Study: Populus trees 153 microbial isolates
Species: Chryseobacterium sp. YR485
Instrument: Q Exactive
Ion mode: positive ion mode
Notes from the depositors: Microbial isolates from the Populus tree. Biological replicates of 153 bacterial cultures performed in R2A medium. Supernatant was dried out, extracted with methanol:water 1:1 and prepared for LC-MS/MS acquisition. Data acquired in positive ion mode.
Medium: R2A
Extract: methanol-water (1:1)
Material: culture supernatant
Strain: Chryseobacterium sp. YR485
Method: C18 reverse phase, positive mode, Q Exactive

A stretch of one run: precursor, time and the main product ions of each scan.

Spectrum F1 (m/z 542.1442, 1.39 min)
161.071 / 29
167.082 / 6
178.032 / 21
201.066 / 5
203.064 / 6
213.066 / 15
219.059 / 35
227.103 / 33
245.113 / 14
247.054 / 100
248.058 / 10
273.087 / 38
274.090 / 3
291.097 / 5
326.114 / 15
344.124 / 5
356.124 / 9
372.102 / 3
374.135 / 5
390.112 / 32
391.115 / 5
408.123 / 14

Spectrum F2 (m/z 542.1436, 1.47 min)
161.071 / 31
167.081 / 5
178.032 / 30
184.061 / 4
199.108 / 3
201.066 / 4
203.064 / 6
213.066 / 13
219.059 / 32
227.103 / 33
245.113 / 15
247.054 / 100
248.057 / 9
259.075 / 4
273.087 / 39
274.090 / 4
291.098 / 6
326.113 / 16
356.124 / 11
374.135 / 6
390.112 / 29
408.123 / 13

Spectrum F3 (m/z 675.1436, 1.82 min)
216.990 / 24
229.155 / 14
243.006 / 15
253.027 / 27
271.038 / 49
289.012 / 14
289.048 / 13
297.017 / 49
301.012 / 22
311.032 / 20
315.028 / 100
335.032 / 13
353.044 / 22
355.058 / 13
370.046 / 19
379.022 / 23
381.038 / 29
388.056 / 19
397.033 / 41
436.080 / 13
518.131 / 37
519.134 / 14

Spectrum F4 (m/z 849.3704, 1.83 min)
215.103 / 28
229.155 / 100
230.158 / 5
233.113 / 17
325.103 / 8
335.087 / 9
371.193 / 3
451.183 / 4
469.194 / 9
487.203 / 7
505.214 / 3
531.172 / 9
549.183 / 19
550.186 / 3
557.209 / 3
567.194 / 34
568.196 / 6
575.220 / 3
585.204 / 29
586.208 / 6
603.215 / 22
621.226 / 12

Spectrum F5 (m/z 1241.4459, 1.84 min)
100.076 / 8
215.103 / 68
233.113 / 38
325.103 / 12
335.087 / 14
343.114 / 7
371.109 / 10
371.191 / 11
451.183 / 15
469.193 / 21
487.203 / 15
531.173 / 15
549.183 / 46
557.209 / 10
567.193 / 100
568.196 / 9
575.219 / 7
585.204 / 88
586.206 / 14
603.215 / 83
604.217 / 9
621.225 / 53

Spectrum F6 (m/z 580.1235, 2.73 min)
213.048 / 3
241.043 / 15
287.105 / 5
303.100 / 5
318.070 / 5
320.085 / 10
334.064 / 4
336.080 / 5
346.065 / 9
350.060 / 20
362.060 / 20
364.076 / 65
365.079 / 9
380.070 / 32
381.074 / 7
392.070 / 26
393.074 / 4
410.081 / 100
411.084 / 19
428.092 / 17
446.103 / 16
447.105 / 3

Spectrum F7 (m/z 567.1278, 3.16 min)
218.027 / 3
244.043 / 77
245.046 / 6
355.075 / 12
367.075 / 100
368.078 / 15
397.085 / 5
433.107 / 6

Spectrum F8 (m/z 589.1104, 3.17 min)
377.057 / 3
437.078 / 4
455.089 / 100
456.092 / 19
473.100 / 2
589.110 / 25

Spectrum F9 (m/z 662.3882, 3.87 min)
110.071 / 2
229.155 / 9
234.124 / 41
235.127 / 3
249.171 / 32
250.175 / 2
277.166 / 100
278.170 / 8
342.239 / 7
362.255 / 7
390.250 / 35
391.254 / 5

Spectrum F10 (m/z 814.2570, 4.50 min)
215.103 / 12
252.019 / 9
253.027 / 16
271.038 / 10
288.040 / 12
304.036 / 20
308.046 / 32
311.070 / 19
314.019 / 17
315.027 / 11
354.052 / 23
355.059 / 32
370.046 / 100
388.057 / 64
389.062 / 8
398.041 / 13
411.072 / 9
411.158 / 14
418.031 / 8
442.030 / 16
460.041 / 27
658.251 / 32

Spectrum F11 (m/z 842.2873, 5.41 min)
215.103 / 8
252.019 / 8
253.027 / 14
270.030 / 10
271.038 / 9
288.040 / 14
304.035 / 22
308.045 / 27
311.069 / 17
314.020 / 12
354.051 / 24
355.059 / 23
370.046 / 100
371.049 / 8
383.254 / 8
388.057 / 60
398.041 / 10
411.073 / 10
439.190 / 14
442.030 / 16
460.041 / 24
686.283 / 35

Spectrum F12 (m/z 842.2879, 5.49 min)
253.027 / 21
270.030 / 14
271.036 / 8
280.051 / 7
288.004 / 8
288.040 / 13
304.035 / 20
308.046 / 37
311.068 / 27
314.020 / 7
354.052 / 22
355.058 / 24
370.046 / 100
371.048 / 13
388.057 / 60
398.041 / 9
411.073 / 13
439.189 / 12
442.031 / 12
460.041 / 28
686.284 / 35
842.286 / 7

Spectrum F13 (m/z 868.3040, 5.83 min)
252.019 / 9
253.027 / 17
270.030 / 9
271.038 / 11
288.040 / 11
304.035 / 20
308.046 / 31
311.069 / 19
314.020 / 14
354.051 / 24
355.059 / 25
370.046 / 100
371.049 / 9
388.056 / 66
398.041 / 10
409.270 / 10
411.073 / 13
442.030 / 16
460.041 / 25
465.205 / 14
481.200 / 25
712.298 / 28

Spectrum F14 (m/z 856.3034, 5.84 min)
215.103 / 7
253.027 / 12
270.030 / 8
271.038 / 8
288.040 / 12
304.036 / 18
308.045 / 27
311.069 / 17
314.020 / 9
315.028 / 7
354.051 / 20
355.059 / 21
370.046 / 100
371.049 / 8
388.057 / 52
397.270 / 8
398.040 / 10
411.072 / 11
442.031 / 14
453.205 / 14
460.041 / 20
700.298 / 29

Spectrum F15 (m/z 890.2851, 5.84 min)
265.080 / 10
293.019 / 14
317.257 / 7
335.267 / 9
337.010 / 26
376.032 / 10
377.040 / 19
392.028 / 14
395.051 / 9
403.020 / 10
410.038 / 13
415.257 / 31
416.259 / 8
431.252 / 67
433.267 / 100
434.270 / 16
449.262 / 12
459.246 / 16
485.169 / 9
487.187 / 52
488.190 / 8
890.286 / 81

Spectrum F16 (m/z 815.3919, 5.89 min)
100.076 / 18
168.066 / 2
180.066 / 2
197.092 / 7
198.076 / 5
215.103 / 64
216.107 / 4
260.238 / 3
278.248 / 11
293.259 / 4
311.269 / 2
325.103 / 3
335.087 / 3
391.259 / 32
392.263 / 5
409.270 / 100
410.274 / 14

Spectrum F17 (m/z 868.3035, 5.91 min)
215.103 / 11
253.027 / 16
270.030 / 10
271.038 / 11
288.040 / 13
304.035 / 22
308.046 / 31
311.070 / 13
314.020 / 12
315.027 / 10
354.051 / 23
355.059 / 29
370.046 / 100
371.050 / 11
388.057 / 72
411.072 / 16
418.031 / 10
442.030 / 18
460.042 / 24
465.204 / 13
481.200 / 29
712.298 / 29

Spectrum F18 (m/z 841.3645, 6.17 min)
215.103 / 4
275.081 / 2
323.082 / 2
341.092 / 41
342.096 / 3
359.103 / 100
360.107 / 7
369.088 / 3
382.119 / 8
387.097 / 2
411.285 / 2
413.077 / 19
431.088 / 20
667.347 / 4
685.360 / 11

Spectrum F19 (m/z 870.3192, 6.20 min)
215.103 / 8
253.027 / 12
271.037 / 11
288.040 / 8
304.035 / 18
308.046 / 29
311.070 / 16
314.019 / 14
315.027 / 9
354.051 / 22
355.059 / 26
370.046 / 100
371.049 / 7
380.031 / 9
388.056 / 62
389.060 / 7
398.041 / 8
411.073 / 12
442.030 / 19
460.041 / 24
467.219 / 11
714.314 / 29

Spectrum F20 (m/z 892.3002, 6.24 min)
265.080 / 18
293.020 / 11
337.010 / 25
359.030 / 6
376.033 / 9
377.041 / 23
392.028 / 14
393.035 / 6
395.052 / 13
410.039 / 15
417.273 / 39
421.031 / 7
433.268 / 55
435.283 / 95
436.287 / 15
461.263 / 12
487.186 / 12
488.194 / 7
489.202 / 54
490.205 / 8
831.308 / 10
892.301 / 100

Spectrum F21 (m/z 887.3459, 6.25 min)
252.019 / 9
253.027 / 13
270.030 / 10
288.040 / 12
304.035 / 16
308.045 / 33
311.069 / 16
314.020 / 15
354.051 / 26
355.059 / 33
370.046 / 100
371.049 / 11
388.056 / 63
398.041 / 9
411.073 / 12
411.285 / 9
418.030 / 8
442.031 / 18
460.041 / 50
467.220 / 12
714.313 / 33
870.319 / 14

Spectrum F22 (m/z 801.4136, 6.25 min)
100.076 / 18
168.065 / 4
180.065 / 4
181.097 / 6
182.081 / 24
197.092 / 11
198.076 / 7
199.108 / 33
215.103 / 59
226.216 / 4
280.264 / 18
309.108 / 4
313.285 / 3
355.114 / 3
373.124 / 3
377.280 / 5
393.275 / 32
394.278 / 4
395.291 / 100
396.294 / 15
411.285 / 55
412.289 / 8

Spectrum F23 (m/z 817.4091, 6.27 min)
100.076 / 28
168.065 / 4
180.066 / 5
197.092 / 17
198.076 / 11
214.216 / 4
215.103 / 95
216.106 / 4
280.264 / 18
295.274 / 5
313.286 / 3
325.103 / 4
335.087 / 2
371.109 / 2
393.275 / 60
394.278 / 7
395.291 / 4
411.285 / 100
412.288 / 11

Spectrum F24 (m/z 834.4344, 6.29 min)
100.076 / 15
168.066 / 3
180.065 / 3
197.092 / 10
198.076 / 7
214.217 / 3
215.103 / 55
216.106 / 3
280.263 / 10
295.274 / 4
325.104 / 2
335.087 / 3
371.108 / 2
393.275 / 43
394.279 / 6
411.285 / 100
412.289 / 14

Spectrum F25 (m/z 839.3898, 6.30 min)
215.103 / 6
255.095 / 41
297.106 / 4
335.267 / 3
393.275 / 3
411.102 / 3
411.285 / 12
429.112 / 91
430.116 / 9
433.237 / 3
433.267 / 100
434.272 / 13
451.278 / 12
563.292 / 2
565.272 / 3
607.284 / 95
607.335 / 3
608.288 / 19
839.390 / 50

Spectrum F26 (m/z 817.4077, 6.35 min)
100.076 / 26
116.034 / 2
168.066 / 5
180.066 / 7
197.092 / 20
198.076 / 11
214.216 / 4
215.103 / 100
216.107 / 4
226.217 / 3
280.264 / 19
281.267 / 2
295.274 / 6
313.285 / 3
325.104 / 4
335.088 / 4
393.275 / 61
394.279 / 9
411.286 / 95
412.289 / 13

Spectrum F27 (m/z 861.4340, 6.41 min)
100.076 / 15
197.092 / 9
198.076 / 8
215.103 / 57
241.082 / 16
306.279 / 10
345.056 / 14
361.051 / 38
363.067 / 10
387.031 / 9
405.040 / 17
407.057 / 7
419.291 / 34
437.301 / 100
438.305 / 20
455.312 / 43
491.224 / 9
753.320 / 14
771.329 / 15
797.307 / 7
815.319 / 44
816.321 / 23

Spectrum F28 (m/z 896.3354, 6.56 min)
215.103 / 11
253.027 / 19
270.029 / 12
271.038 / 12
286.025 / 9
288.041 / 14
304.035 / 16
308.046 / 26
311.069 / 21
314.019 / 13
354.051 / 26
355.058 / 30
370.046 / 100
371.051 / 11
388.057 / 65
411.073 / 17
418.031 / 10
442.030 / 16
460.042 / 30
493.237 / 15
509.231 / 23
740.331 / 30

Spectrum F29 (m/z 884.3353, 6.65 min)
252.019 / 8
253.027 / 16
270.030 / 9
271.038 / 9
288.041 / 12
304.035 / 20
308.046 / 32
311.069 / 16
314.020 / 13
315.028 / 9
354.051 / 22
355.059 / 25
370.046 / 100
371.050 / 9
388.057 / 65
398.042 / 10
411.073 / 17
418.031 / 8
442.031 / 17
460.042 / 26
481.236 / 12
728.329 / 33

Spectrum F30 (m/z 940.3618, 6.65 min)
253.027 / 16
270.030 / 12
271.038 / 12
284.045 / 14
288.041 / 12
304.035 / 23
308.046 / 33
311.070 / 19
313.048 / 22
314.020 / 9
354.052 / 30
355.059 / 26
370.046 / 100
388.057 / 66
398.041 / 10
411.073 / 14
442.031 / 15
460.042 / 30
463.317 / 18
552.250 / 16
553.256 / 19
784.355 / 10

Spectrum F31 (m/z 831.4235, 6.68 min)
100.076 / 27
168.065 / 6
180.066 / 7
197.092 / 17
198.076 / 15
215.103 / 100
216.106 / 4
228.233 / 3
240.232 / 4
294.280 / 20
309.290 / 5
325.103 / 4
327.302 / 3
335.088 / 5
407.263 / 2
407.291 / 57
408.295 / 9
425.301 / 96
426.305 / 12

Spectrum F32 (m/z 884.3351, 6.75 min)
215.103 / 10
253.027 / 15
270.030 / 10
271.038 / 13
288.041 / 12
304.035 / 21
308.046 / 31
311.069 / 19
314.020 / 12
315.028 / 8
354.051 / 28
355.059 / 26
370.046 / 100
371.050 / 8
388.057 / 69
398.042 / 11
411.072 / 21
442.030 / 17
460.041 / 24
481.235 / 12
728.329 / 35
729.332 / 9

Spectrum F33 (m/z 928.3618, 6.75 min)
253.027 / 15
270.030 / 10
271.038 / 14
288.040 / 11
304.036 / 23
308.046 / 30
311.069 / 14
313.048 / 16
314.020 / 13
315.027 / 10
328.035 / 11
354.051 / 26
355.059 / 28
370.046 / 100
388.057 / 66
411.073 / 16
442.031 / 19
451.317 / 17
460.041 / 27
540.249 / 22
541.256 / 12
772.355 / 11

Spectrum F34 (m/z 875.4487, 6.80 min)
100.076 / 12
138.055 / 2
180.066 / 2
197.092 / 7
198.076 / 4
215.103 / 49
237.222 / 2
241.082 / 17
257.113 / 2
266.248 / 2
320.295 / 9
325.103 / 2
335.307 / 5
353.317 / 3
433.306 / 35
434.310 / 6
451.317 / 100
452.320 / 16
469.328 / 38
470.330 / 6

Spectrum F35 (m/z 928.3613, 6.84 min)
253.027 / 16
270.030 / 10
271.038 / 9
284.045 / 9
288.041 / 11
304.036 / 22
308.046 / 30
311.069 / 15
313.048 / 19
314.020 / 12
328.036 / 9
354.052 / 24
355.059 / 24
370.046 / 100
371.050 / 9
388.057 / 58
411.073 / 13
442.031 / 13
451.317 / 14
460.041 / 25
540.249 / 21
541.256 / 13

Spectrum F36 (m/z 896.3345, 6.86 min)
215.103 / 9
252.019 / 9
253.027 / 15
270.030 / 9
288.040 / 10
304.035 / 16
308.046 / 31
311.070 / 16
314.020 / 9
354.051 / 27
355.059 / 27
370.046 / 100
371.049 / 8
388.057 / 65
398.040 / 9
411.073 / 18
418.030 / 10
437.301 / 8
442.031 / 18
460.041 / 22
665.326 / 13
740.329 / 34

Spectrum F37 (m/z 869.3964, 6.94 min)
215.103 / 3
275.082 / 3
341.093 / 31
342.096 / 3
359.103 / 100
360.107 / 9
369.087 / 4
382.119 / 11
387.099 / 2
413.077 / 17
431.088 / 18
432.092 / 2
439.317 / 2
695.381 / 4
713.392 / 10
714.395 / 2

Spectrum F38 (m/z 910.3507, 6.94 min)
215.103 / 10
253.027 / 15
270.030 / 10
271.038 / 9
288.040 / 13
304.036 / 21
308.046 / 27
311.069 / 18
314.020 / 13
354.051 / 21
355.059 / 24
370.046 / 100
371.049 / 11
380.031 / 8
388.057 / 60
398.041 / 9
411.073 / 17
442.030 / 18
460.041 / 22
507.251 / 13
523.247 / 24
754.345 / 27

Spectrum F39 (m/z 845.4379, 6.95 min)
100.076 / 26
168.066 / 4
180.066 / 6
197.092 / 16
198.076 / 12
215.103 / 100
216.106 / 4
242.248 / 5
254.248 / 2
308.295 / 16
309.299 / 2
323.306 / 4
325.103 / 3
335.088 / 3
341.316 / 4
421.306 / 60
422.310 / 7
423.322 / 10
439.317 / 99
440.320 / 12

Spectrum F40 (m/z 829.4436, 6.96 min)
100.076 / 12
168.066 / 3
180.066 / 3
181.097 / 6
182.081 / 22
197.092 / 8
198.076 / 6
199.108 / 34
215.103 / 48
254.248 / 3
308.295 / 18
309.108 / 3
309.299 / 2
323.306 / 2
373.124 / 3
405.311 / 6
421.306 / 27
422.310 / 5
423.322 / 100
424.325 / 18
439.317 / 39
440.320 / 7

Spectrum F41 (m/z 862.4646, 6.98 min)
100.076 / 18
168.066 / 2
180.066 / 4
197.092 / 11
198.076 / 9
215.103 / 64
216.106 / 3
242.248 / 3
308.295 / 11
323.306 / 4
325.103 / 3
335.088 / 3
341.316 / 3
421.306 / 47
422.310 / 8
439.317 / 100
440.320 / 17

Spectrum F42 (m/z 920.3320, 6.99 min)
265.080 / 17
293.020 / 14
337.009 / 27
359.030 / 9
375.025 / 9
376.033 / 9
377.041 / 27
392.028 / 14
395.051 / 13
410.039 / 15
445.304 / 44
446.307 / 7
461.299 / 56
462.302 / 11
463.314 / 100
464.318 / 16
489.293 / 12
515.218 / 12
516.226 / 9
517.234 / 58
518.236 / 10
920.333 / 97

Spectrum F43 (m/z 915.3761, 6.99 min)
253.027 / 13
270.030 / 9
271.038 / 7
288.040 / 11
304.035 / 14
308.046 / 33
311.069 / 16
314.020 / 13
354.051 / 33
355.059 / 30
359.103 / 8
370.046 / 100
371.049 / 10
388.057 / 59
398.041 / 9
411.073 / 17
439.317 / 7
442.031 / 18
460.041 / 51
495.252 / 11
742.345 / 28
898.351 / 14

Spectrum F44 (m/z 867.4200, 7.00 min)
215.103 / 7
255.095 / 35
256.099 / 2
297.106 / 5
339.117 / 3
363.299 / 5
411.101 / 3
421.306 / 4
429.112 / 100
430.115 / 11
439.317 / 9
440.320 / 2
461.299 / 94
462.302 / 15
479.310 / 11
593.304 / 3
635.315 / 99
636.319 / 23
867.421 / 45

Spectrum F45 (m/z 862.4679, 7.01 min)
100.076 / 16
168.066 / 3
180.066 / 4
197.092 / 11
198.076 / 7
215.103 / 64
216.106 / 3
242.248 / 2
308.295 / 11
323.306 / 4
325.103 / 2
335.088 / 3
341.317 / 2
421.306 / 47
422.310 / 7
439.317 / 100
440.320 / 18

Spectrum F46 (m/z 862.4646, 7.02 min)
100.076 / 19
168.066 / 3
180.066 / 4
197.092 / 12
198.076 / 8
215.103 / 68
216.106 / 3
242.248 / 2
308.295 / 10
323.306 / 4
325.103 / 3
335.087 / 3
341.316 / 3
371.109 / 2
421.306 / 47
422.310 / 7
439.317 / 100
440.320 / 19

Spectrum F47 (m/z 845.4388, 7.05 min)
100.076 / 28
168.066 / 4
180.066 / 6
197.092 / 17
198.076 / 13
215.103 / 100
216.106 / 5
242.248 / 4
254.248 / 3
308.295 / 16
309.298 / 2
323.306 / 6
325.103 / 4
335.087 / 4
341.317 / 3
421.306 / 55
422.310 / 9
439.317 / 88
440.320 / 15

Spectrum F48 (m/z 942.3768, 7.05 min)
253.027 / 12
271.038 / 11
284.045 / 9
288.040 / 12
304.035 / 21
308.045 / 28
311.069 / 14
313.048 / 17
314.020 / 12
328.035 / 10
354.051 / 26
355.059 / 26
370.046 / 100
371.050 / 11
388.056 / 62
411.072 / 9
442.031 / 15
460.041 / 27
465.332 / 15
554.265 / 19
555.272 / 15
786.371 / 9

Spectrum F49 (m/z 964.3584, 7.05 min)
263.100 / 15
265.080 / 12
279.095 / 11
281.111 / 17
293.019 / 7
333.014 / 5
335.030 / 29
337.010 / 16
349.101 / 15
368.028 / 6
376.033 / 8
377.041 / 16
392.028 / 11
395.052 / 7
410.039 / 11
489.331 / 13
505.325 / 35
507.341 / 68
508.344 / 9
561.260 / 10
738.129 / 7
964.359 / 100

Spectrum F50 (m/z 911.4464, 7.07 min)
123.080 / 3
215.103 / 3
255.095 / 19
279.095 / 9
341.092 / 14
359.103 / 35
370.046 / 2
382.119 / 5
413.077 / 7
429.112 / 51
430.115 / 5
431.087 / 12
465.333 / 5
505.325 / 47
506.329 / 7
523.336 / 9
637.331 / 6
679.342 / 100
680.345 / 19
721.395 / 3
739.409 / 5
911.447 / 41

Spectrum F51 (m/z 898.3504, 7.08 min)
252.019 / 9
253.027 / 16
270.030 / 10
271.038 / 9
288.040 / 12
304.035 / 19
308.046 / 33
311.069 / 17
314.020 / 12
315.028 / 8
354.051 / 26
355.059 / 30
370.046 / 100
371.049 / 11
388.057 / 67
398.041 / 10
411.073 / 22
442.031 / 18
460.041 / 28
495.252 / 13
742.345 / 29
743.348 / 8

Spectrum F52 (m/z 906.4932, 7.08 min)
100.076 / 9
197.092 / 5
198.076 / 2
215.103 / 32
241.082 / 13
334.310 / 6
349.322 / 3
367.332 / 2
447.322 / 25
448.326 / 4
465.333 / 100
466.336 / 18
483.343 / 57
484.346 / 10

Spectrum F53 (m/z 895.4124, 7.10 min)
215.103 / 3
275.082 / 2
341.093 / 32
342.095 / 2
359.103 / 100
360.107 / 8
369.087 / 3
382.119 / 12
387.098 / 3
413.077 / 17
431.088 / 18
465.333 / 2
721.397 / 5
739.408 / 7
740.411 / 2

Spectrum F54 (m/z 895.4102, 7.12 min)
215.103 / 7
255.095 / 12
341.093 / 35
359.103 / 100
360.106 / 7
369.087 / 4
382.119 / 12
413.077 / 16
429.112 / 22
430.115 / 14
431.087 / 16
431.116 / 4
465.332 / 5
487.314 / 15
488.318 / 26
489.320 / 7
661.331 / 10
662.335 / 27
663.339 / 11
721.395 / 5
739.407 / 9
795.432 / 4

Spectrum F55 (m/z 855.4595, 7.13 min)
100.076 / 12
181.097 / 6
182.081 / 23
197.092 / 6
198.076 / 3
199.108 / 32
215.103 / 39
216.106 / 2
280.264 / 2
334.311 / 15
335.315 / 2
349.322 / 2
431.327 / 5
447.322 / 18
448.325 / 3
449.338 / 100
450.341 / 15
465.333 / 27
466.335 / 5

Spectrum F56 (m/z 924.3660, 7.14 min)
252.019 / 9
253.027 / 14
270.030 / 9
271.038 / 9
288.040 / 12
304.035 / 19
308.046 / 27
311.069 / 14
314.020 / 13
315.028 / 7
354.051 / 20
355.059 / 25
370.046 / 100
371.049 / 10
388.057 / 60
398.041 / 11
411.073 / 10
442.031 / 15
460.041 / 23
521.267 / 11
537.262 / 21
768.361 / 23

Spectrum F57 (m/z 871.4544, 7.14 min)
100.076 / 29
117.102 / 2
168.066 / 4
180.066 / 5
197.092 / 15
198.076 / 12
215.103 / 100
216.106 / 4
280.264 / 3
325.103 / 4
334.311 / 14
335.088 / 4
349.322 / 4
367.332 / 3
371.109 / 2
447.322 / 47
448.326 / 7
465.333 / 74
466.336 / 13

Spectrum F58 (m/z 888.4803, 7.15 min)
100.076 / 18
168.066 / 3
180.066 / 3
197.092 / 11
198.076 / 9
215.103 / 68
216.106 / 4
325.103 / 3
334.311 / 10
335.088 / 3
345.057 / 3
349.321 / 4
361.051 / 7
367.333 / 3
447.322 / 41
448.326 / 7
465.333 / 100
466.336 / 17
483.343 / 7
781.350 / 3
799.360 / 3
843.351 / 8

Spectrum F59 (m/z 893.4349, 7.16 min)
123.080 / 6
215.103 / 7
255.096 / 31
256.099 / 3
279.096 / 3
297.106 / 4
356.417 / 2
389.314 / 4
411.101 / 3
429.112 / 96
430.115 / 8
465.332 / 8
472.279 / 2
487.315 / 100
488.318 / 20
505.326 / 15
589.347 / 3
619.320 / 4
661.331 / 92
662.336 / 18
703.821 / 2
893.437 / 47

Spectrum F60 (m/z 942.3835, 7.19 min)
253.028 / 12
271.038 / 10
288.040 / 10
304.035 / 21
308.046 / 35
311.069 / 17
314.021 / 12
354.051 / 29
355.059 / 35
370.046 / 100
371.049 / 16
388.057 / 65
389.059 / 11
398.042 / 10
411.073 / 20
442.031 / 15
460.041 / 38
461.044 / 10
465.332 / 12
537.261 / 10
768.360 / 14
769.364 / 12
